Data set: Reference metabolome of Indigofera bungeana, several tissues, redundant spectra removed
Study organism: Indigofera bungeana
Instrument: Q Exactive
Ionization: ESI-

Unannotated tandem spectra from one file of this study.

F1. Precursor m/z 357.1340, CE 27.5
vs above 60% of base peak: 136.016	151.039. m 5-25%: 121.028	357.134. w below 5%: 122.037	137.022	152.043	342.111.

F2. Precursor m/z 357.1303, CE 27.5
vs above 60% of base peak: 145.040	177.055	195.066. s 25-60%: 59.013	71.013	89.023	162.031	325.104. m 5-25%: 85.028	101.023	113.023	119.034	135.044	136.052	147.055	151.039	153.018. w below 5%: 72.992	83.013	95.013	121.028	123.044	163.038	163.051	165.055	196.068	225.077	326.108.

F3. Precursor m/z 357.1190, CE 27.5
vs above 60% of base peak: 195.066. s 25-60%: 151.076. m 5-25%: 81.033	125.023	196.069. w below 5%: 109.065	111.044.

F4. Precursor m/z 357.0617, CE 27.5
vs above 60% of base peak: 121.028. s 25-60%: 357.061. m 5-25%: 181.065	225.055	313.072. w below 5%: 122.032.

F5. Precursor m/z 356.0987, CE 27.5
vs above 60% of base peak: 108.044	150.055. w below 5%: 85.028	109.048	151.058	195.051	209.030.

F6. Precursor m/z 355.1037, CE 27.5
vs above 60% of base peak: 174.016	355.103. s 25-60%: 193.050. m 5-25%: 59.012	71.012	85.028	87.008	115.003	134.037	149.060	175.023	178.026	265.071	295.082. w below 5%: 72.992	73.028	75.007	99.007	113.995	135.044	149.024	151.039	164.047	179.070	193.015	193.034	221.082	237.077.

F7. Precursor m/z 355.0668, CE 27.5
vs above 60% of base peak: 85.028. s 25-60%: 209.030. m 5-25%: 57.033	59.012	71.012	129.019	147.029	149.023	164.047	191.019	223.061. w below 5%: 72.992	86.032	87.008	89.023	103.003	112.987	119.049	133.013	163.040.

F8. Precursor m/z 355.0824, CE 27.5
vs above 60% of base peak: 121.028	311.092. s 25-60%: 355.082. m 5-25%: 119.049	163.039	199.134	239.164	312.095. w below 5%: 85.028	122.032	125.023	181.065	257.175.

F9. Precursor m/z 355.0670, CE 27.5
vs above 60% of base peak: 85.028. s 25-60%: 209.030. m 5-25%: 57.033	59.012	70.967	71.013	119.049	121.028	129.018	134.036	149.023	164.047	191.020	223.060. w below 5%: 55.025	67.075	72.992	75.007	86.032	87.007	112.986	147.029	163.039	167.173	193.049.

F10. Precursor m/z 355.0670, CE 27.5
vs above 60% of base peak: 85.028. s 25-60%: 209.030. m 5-25%: 57.033	59.013	71.013	129.018	147.029	149.024	163.039	164.047	191.019	223.061. w below 5%: 55.018	72.992	75.007	83.013	84.020	86.032	87.008	89.023	101.023	103.003	112.987	113.024	119.049	121.029	175.024.

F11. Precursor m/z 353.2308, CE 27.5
vs above 60% of base peak: 271.228. s 25-60%: 225.222. m 5-25%: 272.231. w below 5%: 99.925	191.055	223.206	226.225.

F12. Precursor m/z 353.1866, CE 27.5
vs above 60% of base peak: 295.228	353.186. m 5-25%: 59.013	71.078	191.055	195.138	277.216	296.232. w below 5%: 63.021	93.034	99.906	113.097	179.035	234.070	242.807	313.852	314.078	317.210.
